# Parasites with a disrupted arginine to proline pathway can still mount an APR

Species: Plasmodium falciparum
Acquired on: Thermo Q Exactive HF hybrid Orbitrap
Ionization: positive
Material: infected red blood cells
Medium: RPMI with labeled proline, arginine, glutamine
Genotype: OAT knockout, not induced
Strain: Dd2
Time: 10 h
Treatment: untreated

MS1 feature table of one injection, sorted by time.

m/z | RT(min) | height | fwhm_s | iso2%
186.221 | 2.61 | 3.1e6 | 2 | -
171.149 | 2.62 | 2.3e6 | 2 | -
158.027 | 2.63 | 1.2e6 | 4 | -
100.075 | 2.64 | 3.3e6 | 1 | -
102.091 | 2.64 | 4.8e5 | 8 | -
163.133 | 2.65 | 5.0e5 | 10 | -
186.222 | 2.65 | 3.2e6 | 2 | -
197.173 | 2.65 | 5.6e5 | 5 | -
172.133 | 2.65 | 1.6e6 | 3 | -
155.106 | 2.65 | 4.8e5 | 9 | -
100.076 | 2.66 | 3.7e6 | 5 | -
250.987 | 2.66 | 2.9e6 | 3 | -
153.077 | 2.66 | 4.2e5 | 6 | -
158.027 | 2.68 | 1.1e6 | 1 | -
186.222 | 2.69 | 3.3e6 | 2 | -
118.065 | 2.69 | 6.0e5 | 8 | -
197.173 | 2.69 | 5.5e5 | 3 | -
250.987 | 2.69 | 2.7e6 | 3 | -
361.139 | 2.70 | 6.4e5 | 15 | -
187.225 | 2.71 | 4.8e5 | 3 | -
100.076 | 2.72 | 3.7e6 | 1 | -
186.222 | 2.72 | 3.3e6 | 2 | -
196.170 | 2.72 | 4.0e6 | 4 | -
100.076 | 2.72 | 3.9e6 | 3 | -
186.222 | 2.74 | 3.5e6 | 3 | -
614.180 | 2.74 | 8.2e5 | 14 | -
153.077 | 2.74 | 4.4e5 | 4 | -
697.210 | 2.74 | 4.4e5 | 13 | -
674.133 | 2.74 | 3.9e5 | 13 | -
195.088 | 2.75 | 1.2e6 | 11 | -
196.170 | 2.76 | 3.9e6 | 7 | -
100.076 | 2.76 | 3.4e6 | 2 | -
171.149 | 2.76 | 1.4e6 | 2 | -
118.065 | 2.76 | 5.9e5 | 2 | -
652.152 | 2.78 | 1.8e6 | 14 | -
158.027 | 2.78 | 1.2e6 | 2 | -
250.987 | 2.79 | 1.9e6 | 2 | -
667.184 | 2.79 | 5.4e5 | 13 | -
216.085 | 2.79 | 8.6e5 | 28 | -
171.149 | 2.80 | 8.6e5 | 2 | -
654.148 | 2.80 | 5.1e5 | 14 | -
194.154 | 2.80 | 3.9e5 | 4 | -
651.145 | 2.81 | 6.0e5 | 14 | -
118.065 | 2.81 | 6.0e5 | 3 | -
251.185 | 2.81 | 1.5e6 | 14 | -
170.117 | 2.81 | 5.6e5 | 12 | -
179.128 | 2.81 | 5.0e5 | 5 | -
186.222 | 2.82 | 3.6e6 | 3 | -
141.000 | 2.83 | 4.6e5 | 4 | -
250.987 | 2.83 | 2.4e6 | 2 | -
193.143 | 2.83 | 6.9e5 | 3 | -
186.222 | 2.83 | 3.7e6 | 2 | -
102.128 | 2.83 | 6.7e5 | 3 | -
171.149 | 2.83 | 6.6e5 | 24 | -
179.128 | 2.83 | 5.9e5 | 2 | -
250.987 | 2.85 | 2.1e6 | 1 | -
158.027 | 2.86 | 1.2e6 | 4 | -
153.077 | 2.88 | 3.9e5 | 9 | -
179.128 | 2.88 | 6.2e5 | 4 | -
102.128 | 2.88 | 6.1e5 | 2 | -
118.065 | 2.89 | 5.7e5 | 4 | -
74.096 | 2.89 | 4.4e5 | 6 | -
193.143 | 2.89 | 8.5e5 | 4 | -
197.173 | 2.90 | 5.6e5 | 3 | -
340.046 | 2.90 | 5.0e5 | 42 | -
100.076 | 2.90 | 3.8e6 | 2 | -
377.045 | 2.90 | 4.1e5 | 22 | -
158.027 | 2.93 | 1.2e6 | 1 | -
141.000 | 2.93 | 5.2e5 | 9 | -
179.128 | 2.93 | 5.0e5 | 5 | -
195.088 | 2.93 | 1.1e6 | 1 | -
193.143 | 2.93 | 8.7e5 | 8 | -
118.065 | 2.93 | 5.9e5 | 4 | -
113.035 | 2.93 | 4.5e5 | 6 | -
120.045 | 2.94 | 1.1e6 | 4 | -
309.226 | 2.94 | 8.1e5 | 16 | -
197.173 | 2.94 | 5.2e5 | 1 | -
100.075 | 2.95 | 3.7e6 | 5 | -
195.088 | 2.95 | 9.7e5 | 1 | -
158.027 | 2.97 | 1.1e6 | 1 | -
197.173 | 2.97 | 5.0e5 | 3 | -
250.987 | 2.97 | 3.5e6 | 8 | -
357.058 | 2.97 | 5.5e5 | 21 | -
102.128 | 2.98 | 6.1e5 | 1 | -
74.096 | 2.98 | 4.4e5 | 3 | -
100.076 | 3.00 | 3.9e6 | 2 | -
102.128 | 3.00 | 5.5e5 | 1 | -
158.027 | 3.00 | 1.2e6 | 4 | -
197.173 | 3.01 | 5.5e5 | 5 | -
338.049 | 3.02 | 6.3e5 | 41 | -
163.133 | 3.02 | 4.4e5 | 6 | -
153.077 | 3.02 | 3.9e5 | 3 | -
194.154 | 3.02 | 4.5e5 | 13 | -
250.987 | 3.03 | 3.3e6 | 4 | -
165.112 | 3.03 | 5.8e5 | 5 | -
196.170 | 3.04 | 4.1e6 | 16 | -
127.050 | 3.04 | 8.4e5 | 2 | -
141.000 | 3.05 | 4.4e5 | 4 | -
74.060 | 3.07 | 8.8e5 | 6 | -
197.173 | 3.07 | 5.5e5 | 1 | -
102.128 | 3.07 | 5.9e5 | 3 | -
74.096 | 3.07 | 4.4e5 | 4 | -
195.088 | 3.08 | 1.3e6 | 10 | -
165.112 | 3.08 | 6.9e5 | 4 | -
127.050 | 3.08 | 9.0e5 | 9 | -
125.091 | 3.10 | 1.7e6 | 1 | -
187.225 | 3.10 | 6.3e5 | 16 | -
250.987 | 3.11 | 3.2e6 | 1 | -
158.027 | 3.12 | 1.0e6 | 2 | -
113.035 | 3.12 | 9.3e5 | 3 | -
165.112 | 3.12 | 6.8e5 | 2 | -
120.045 | 3.13 | 2.3e6 | 13 | -
195.088 | 3.14 | 1.2e6 | 4 | -
268.100 | 3.14 | 8.4e5 | 14 | -
141.000 | 3.14 | 4.5e5 | 4 | -
100.076 | 3.15 | 3.5e6 | 1 | -
158.027 | 3.15 | 1.2e6 | 4 | -
113.035 | 3.16 | 1.1e6 | 4 | -
197.173 | 3.16 | 5.1e5 | 4 | -
192.052 | 3.17 | 2.4e6 | 6 | -
165.112 | 3.17 | 6.6e5 | 2 | -
141.000 | 3.17 | 4.3e5 | 2 | -
194.154 | 3.17 | 4.1e5 | 24 | -
100.076 | 3.17 | 3.8e6 | 2 | -
118.065 | 3.17 | 6.2e5 | 8 | -
196.170 | 3.18 | 3.9e6 | 4 | -
187.225 | 3.18 | 6.6e5 | 4 | -
347.123 | 3.18 | 5.6e5 | 9 | -
153.077 | 3.18 | 4.2e5 | 14 | -
74.096 | 3.18 | 4.0e5 | 2 | -
196.170 | 3.21 | 3.8e6 | 2 | 1
100.076 | 3.21 | 3.7e6 | 2 | -
158.027 | 3.21 | 1.1e6 | 1 | -
195.088 | 3.21 | 1.0e6 | 2 | -
102.128 | 3.21 | 5.1e5 | 2 | -
674.133 | 3.22 | 5.4e5 | 6 | 35
158.027 | 3.22 | 1.4e6 | 2 | -
216.085 | 3.22 | 8.2e5 | 15 | -
118.065 | 3.22 | 5.7e5 | 1 | -
199.188 | 3.23 | 6.3e5 | 2 | -
102.128 | 3.23 | 4.7e5 | 5 | -
118.065 | 3.25 | 5.0e5 | 2 | -
100.075 | 3.25 | 3.5e6 | 2 | -
195.088 | 3.25 | 8.9e5 | 11 | -
171.149 | 3.25 | 4.1e5 | 15 | -
158.027 | 3.26 | 1.0e6 | 3 | -
697.210 | 3.26 | 4.5e5 | 8 | -
74.352 | 3.26 | 1.3e6 | 4 | -
668.187 | 3.26 | 1.1e6 | 22 | -
158.027 | 3.27 | 1.4e6 | 1 | -
118.065 | 3.27 | 6.0e5 | 1 | -
141.000 | 3.27 | 5.2e5 | 11 | -
100.076 | 3.27 | 3.0e6 | 2 | -
667.184 | 3.28 | 3.1e6 | 22 | -
673.182 | 3.28 | 1.2e6 | 22 | -
655.152 | 3.28 | 1.2e6 | 22 | 3
616.205 | 3.28 | 4.5e5 | 15 | -
74.574 | 3.28 | 4.0e5 | 22 | -
669.205 | 3.28 | 3.9e5 | 9 | -
158.027 | 3.30 | 1.3e6 | 3 | -
74.352 | 3.31 | 1.5e6 | 4 | -
118.065 | 3.31 | 6.2e5 | 7 | -
186.222 | 3.31 | 3.4e6 | 1 | -
654.148 | 3.31 | 3.1e6 | 22 | -
653.141 | 3.31 | 1.5e6 | 11 | -
154.042 | 3.31 | 5.7e5 | 20 | -
649.150 | 3.31 | 4.4e5 | 2 | -
167.293 | 3.31 | 4.1e5 | 22 | -
154.044 | 3.31 | 3.9e5 | 20 | -
74.352 | 3.32 | 1.4e6 | 8 | -
650.156 | 3.32 | 6.5e5 | 21 | -
74.463 | 3.32 | 5.7e5 | 4 | -
657.202 | 3.32 | 5.7e5 | 15 | -
74.574 | 3.32 | 4.3e5 | 21 | -
74.353 | 3.34 | 5.7e5 | 1 | -
186.222 | 3.36 | 3.3e6 | 2 | -
158.027 | 3.38 | 1.1e6 | 1 | -
74.464 | 3.39 | 5.4e5 | 3 | -
186.222 | 3.39 | 3.5e6 | 2 | -
125.091 | 3.40 | 1.5e6 | 2 | -
669.152 | 3.40 | 3.9e5 | 11 | -
666.132 | 3.41 | 7.3e5 | 22 | -
158.027 | 3.41 | 1.2e6 | 4 | -
685.173 | 3.42 | 4.1e5 | 26 | -
653.155 | 3.43 | 3.6e6 | 22 | -
632.170 | 3.43 | 7.4e5 | 25 | -
100.075 | 3.44 | 3.5e6 | 11 | -
74.352 | 3.44 | 7.3e5 | 1 | -
668.146 | 3.48 | 6.6e5 | 21 | -
118.065 | 3.48 | 6.0e5 | 7 | -
141.000 | 3.48 | 5.3e5 | 12 | -
114.091 | 3.50 | 4.5e5 | 2 | -
158.027 | 3.50 | 1.3e6 | 4 | -
216.085 | 3.50 | 7.9e5 | 14 | -
114.091 | 3.52 | 1.5e6 | 1 | -
114.091 | 3.53 | 4.1e6 | 1 | -
118.065 | 3.54 | 6.2e5 | 3 | -
74.352 | 3.55 | 1.0e6 | 4 | -
195.088 | 3.55 | 9.2e5 | 6 | -
100.076 | 3.56 | 3.5e6 | 2 | -
667.140 | 3.56 | 8.8e5 | 22 | -
674.133 | 3.56 | 4.9e5 | 16 | 35
74.352 | 3.56 | 9.7e5 | 8 | -
100.076 | 3.57 | 3.6e6 | 2 | -
196.170 | 3.58 | 3.8e6 | 22 | -
194.154 | 3.58 | 4.1e5 | 23 | -
100.075 | 3.61 | 3.4e6 | 5 | -
102.128 | 3.61 | 4.3e5 | 10 | -
195.088 | 3.61 | 9.8e5 | 4 | -
216.085 | 3.62 | 7.8e5 | 7 | -
196.169 | 3.64 | 3.6e6 | 9 | -
187.225 | 3.65 | 9.3e5 | 6 | -
195.088 | 3.66 | 9.2e5 | 4 | -
118.065 | 3.66 | 5.3e5 | 1 | -
100.076 | 3.67 | 3.4e6 | 3 | -
250.987 | 3.67 | 1.0e6 | 6 | -
163.133 | 3.68 | 4.6e5 | 5 | -
100.075 | 3.68 | 3.3e6 | 2 | -
141.000 | 3.68 | 5.1e5 | 6 | -
216.085 | 3.69 | 9.3e5 | 31 | -
118.065 | 3.70 | 6.4e5 | 3 | -
158.027 | 3.71 | 1.3e6 | 2 | -
141.000 | 3.71 | 5.1e5 | 7 | -
197.173 | 3.73 | 4.6e5 | 5 | -
102.128 | 3.74 | 4.1e5 | 2 | -
158.027 | 3.75 | 1.2e6 | 2 | -
115.095 | 3.77 | 2.3e6 | 4 | -
158.027 | 3.77 | 1.2e6 | 1 | -
102.128 | 3.78 | 3.9e5 | 4 | -
196.170 | 3.79 | 3.6e6 | 6 | -
100.076 | 3.80 | 3.7e6 | 3 | -
171.149 | 3.80 | 3.9e5 | 5 | -
163.133 | 3.80 | 4.2e5 | 6 | -
118.065 | 3.80 | 6.0e5 | 7 | -
250.987 | 3.81 | 1.4e6 | 8 | -
197.173 | 3.81 | 4.7e5 | 2 | -
673.695 | 3.82 | 4.6e5 | 21 | -
250.987 | 3.83 | 1.5e6 | 1 | -
163.133 | 3.83 | 4.1e5 | 1 | -
100.076 | 3.83 | 3.8e6 | 3 | -
250.987 | 3.85 | 1.6e6 | 2 | -
125.090 | 3.85 | 1.5e6 | 7 | -
123.056 | 3.87 | 2.0e6 | 2 | -
100.076 | 3.87 | 3.5e6 | 1 | -
196.170 | 3.87 | 3.5e6 | 3 | -
250.987 | 3.90 | 1.6e6 | 3 | -
158.027 | 3.90 | 1.2e6 | 3 | -
668.147 | 3.90 | 4.5e5 | 11 | -
197.173 | 3.90 | 4.4e5 | 4 | -
141.000 | 3.90 | 5.0e5 | 9 | -
123.056 | 3.92 | 3.1e6 | 2 | -
158.027 | 3.92 | 1.3e6 | 4 | -
197.173 | 3.93 | 5.0e5 | 1 | -
118.065 | 3.94 | 5.2e5 | 3 | -
194.154 | 3.94 | 3.8e5 | 3 | -
100.076 | 3.94 | 3.8e6 | 5 | -
196.170 | 3.94 | 3.6e6 | 11 | -
187.225 | 3.94 | 1.5e6 | 4 | -
163.133 | 3.94 | 3.8e5 | 2 | -
632.170 | 3.95 | 8.1e5 | 9 | -
151.096 | 3.97 | 1.3e6 | 2 | -
685.173 | 3.97 | 6.2e5 | 7 | -
692.227 | 4.01 | 7.0e5 | 5 | 11
745.231 | 4.01 | 4.9e5 | 5 | 31
151.096 | 4.02 | 1.7e6 | 3 | -
123.055 | 4.03 | 3.3e6 | 2 | 2
114.091 | 4.03 | 1.8e6 | 3 | -
250.987 | 4.03 | 1.6e6 | 9 | -
194.067 | 4.04 | 8.8e5 | 2 | -
151.096 | 4.05 | 2.1e6 | 3 | -
163.133 | 4.05 | 4.6e5 | 4 | -
100.076 | 4.05 | 3.4e6 | 2 | -
194.067 | 4.05 | 9.1e5 | 4 | -
158.027 | 4.07 | 1.4e6 | 6 | -
141.000 | 4.07 | 5.7e5 | 2 | -
250.987 | 4.08 | 1.5e6 | 1 | -
194.067 | 4.09 | 1.1e6 | 2 | -
163.133 | 4.10 | 4.1e5 | 1 | -
187.225 | 4.11 | 1.5e6 | 1 | -
196.169 | 4.12 | 3.5e6 | 16 | -
100.075 | 4.12 | 3.4e6 | 8 | -
151.096 | 4.12 | 2.0e6 | 1 | -
114.091 | 4.12 | 1.1e6 | 6 | -
195.088 | 4.12 | 7.6e5 | 1 | -
118.065 | 4.12 | 6.0e5 | 1 | -
187.225 | 4.12 | 1.8e6 | 1 | -
158.027 | 4.12 | 1.3e6 | 4 | -
194.067 | 4.12 | 1.1e6 | 1 | -
141.000 | 4.12 | 5.2e5 | 6 | -
197.173 | 4.13 | 4.6e5 | 2 | -
130.159 | 4.14 | 4.1e5 | 13 | -
194.067 | 4.15 | 1.3e6 | 2 | -
279.093 | 4.15 | 1.1e6 | 28 | 2
265.003 | 4.15 | 6.7e5 | 57 | -
195.088 | 4.15 | 7.8e5 | 14 | -
197.173 | 4.15 | 4.7e5 | 2 | -
118.065 | 4.16 | 5.9e5 | 2 | -
158.027 | 4.16 | 1.2e6 | 1 | -
194.067 | 4.17 | 8.4e5 | 1 | -
250.987 | 4.19 | 1.4e6 | 4 | -
158.027 | 4.19 | 1.1e6 | 2 | -
118.065 | 4.20 | 5.9e5 | 2 | -
130.159 | 4.20 | 4.4e5 | 2 | -
179.040 | 4.21 | 4.6e5 | 7 | -
141.000 | 4.21 | 4.3e5 | 2 | -
100.075 | 4.21 | 3.1e6 | 2 | -
216.085 | 4.21 | 7.7e5 | 2 | -
121.040 | 4.21 | 5.3e5 | 4 | -
194.067 | 4.21 | 4.9e5 | 1 | -
125.091 | 4.23 | 1.2e6 | 1 | -
179.040 | 4.23 | 4.7e5 | 2 | -
664.197 | 4.23 | 3.9e5 | 6 | -
139.050 | 4.23 | 9.6e5 | 2 | -
141.000 | 4.23 | 5.2e5 | 2 | -
163.133 | 4.23 | 4.0e5 | 3 | -
158.027 | 4.24 | 1.3e6 | 2 | -
187.225 | 4.24 | 2.4e6 | 3 | -
250.987 | 4.24 | 1.2e6 | 3 | -
118.065 | 4.24 | 6.4e5 | 2 | -
121.040 | 4.25 | 5.5e5 | 2 | -
130.159 | 4.25 | 5.4e5 | 1 | -
158.027 | 4.26 | 1.3e6 | 2 | -
618.154 | 4.27 | 1.8e6 | 6 | -
671.158 | 4.27 | 8.5e5 | 7 | 30
118.065 | 4.27 | 6.2e5 | 1 | -
141.000 | 4.27 | 5.3e5 | 5 | -
100.076 | 4.27 | 3.3e6 | 5 | -
654.132 | 4.27 | 1.3e6 | 6 | 30
619.158 | 4.28 | 6.5e5 | 7 | -
195.123 | 4.28 | 4.9e5 | 1 | -
158.027 | 4.29 | 1.3e6 | 2 | -
163.133 | 4.29 | 4.1e5 | 3 | -
179.040 | 4.30 | 5.5e5 | 3 | -
114.091 | 4.30 | 5.3e5 | 11 | -
121.040 | 4.30 | 4.1e5 | 2 | -
664.160 | 4.30 | 1.7e6 | 5 | 9
195.123 | 4.30 | 1.3e6 | 1 | -
250.987 | 4.30 | 1.3e6 | 6 | -
717.163 | 4.30 | 1.0e6 | 5 | 31
118.065 | 4.31 | 6.8e5 | 4 | -
700.137 | 4.31 | 5.6e5 | 5 | 31
118.065 | 4.34 | 7.2e5 | 1 | -
179.040 | 4.35 | 5.9e5 | 3 | -
187.225 | 4.36 | 3.3e6 | 7 | -
100.075 | 4.36 | 3.3e6 | 5 | -
163.133 | 4.36 | 4.3e5 | 1 | -
141.000 | 4.36 | 5.7e5 | 2 | -
197.173 | 4.36 | 4.4e5 | 3 | -
195.123 | 4.37 | 3.0e6 | 4 | -
216.085 | 4.37 | 1.1e6 | 7 | -
158.027 | 4.37 | 1.7e6 | 2 | -
703.184 | 4.40 | 1.3e6 | 4 | -
650.181 | 4.41 | 2.5e6 | 4 | 8
704.187 | 4.41 | 5.3e5 | 4 | -
158.027 | 4.42 | 1.6e6 | 3 | -
118.065 | 4.43 | 8.3e5 | 3 | -
179.040 | 4.43 | 5.9e5 | 12 | -
136.062 | 4.43 | 4.0e5 | 7 | -
298.096 | 4.43 | 4.0e6 | 7 | 4
195.123 | 4.43 | 3.7e6 | 7 | 1
100.075 | 4.43 | 3.3e6 | 1 | -
314.091 | 4.43 | 2.1e6 | 7 | -
158.027 | 4.45 | 2.1e6 | 2 | -
100.075 | 4.45 | 3.2e6 | 2 | -
163.133 | 4.46 | 4.3e5 | 10 | -
100.076 | 4.47 | 2.9e6 | 1 | -
196.169 | 4.47 | 3.3e6 | 8 | -
125.090 | 4.47 | 1.1e6 | 1 | -
216.085 | 4.50 | 1.2e6 | 8 | -
250.987 | 4.50 | 1.2e6 | 30 | -
100.075 | 4.50 | 3.2e6 | 3 | -
158.027 | 4.50 | 2.1e6 | 2 | -
100.075 | 4.51 | 3.2e6 | 1 | -
118.065 | 4.52 | 1.0e6 | 5 | -
141.000 | 4.52 | 9.3e5 | 7 | -
118.065 | 4.53 | 9.9e5 | 2 | -
158.027 | 4.54 | 2.5e6 | 4 | -
216.085 | 4.54 | 1.5e6 | 2 | -
141.000 | 4.54 | 8.9e5 | 2 | -
130.159 | 4.55 | 1.9e6 | 8 | -
125.090 | 4.55 | 1.0e6 | 2 | -
202.217 | 4.55 | 6.3e5 | 2 | -
130.159 | 4.56 | 2.2e6 | 2 | -
141.000 | 4.56 | 9.0e5 | 1 | -
118.065 | 4.57 | 1.2e6 | 6 | -
100.075 | 4.58 | 3.2e6 | 2 | -
197.173 | 4.58 | 4.6e5 | 8 | -
163.133 | 4.58 | 4.1e5 | 2 | -
141.000 | 4.58 | 9.7e5 | 2 | -
100.075 | 4.59 | 3.2e6 | 2 | -
158.027 | 4.59 | 2.6e6 | 2 | -
216.085 | 4.59 | 1.5e6 | 3 | -
100.075 | 4.61 | 3.0e6 | 1 | -
130.159 | 4.61 | 2.6e6 | 2 | -
141.000 | 4.62 | 9.4e5 | 1 | -
100.075 | 4.62 | 3.0e6 | 1 | -
186.217 | 4.62 | 4.6e5 | 7 | -
158.027 | 4.63 | 2.9e6 | 6 | -
216.085 | 4.63 | 1.7e6 | 3 | -
186.217 | 4.66 | 5.0e5 | 5 | -
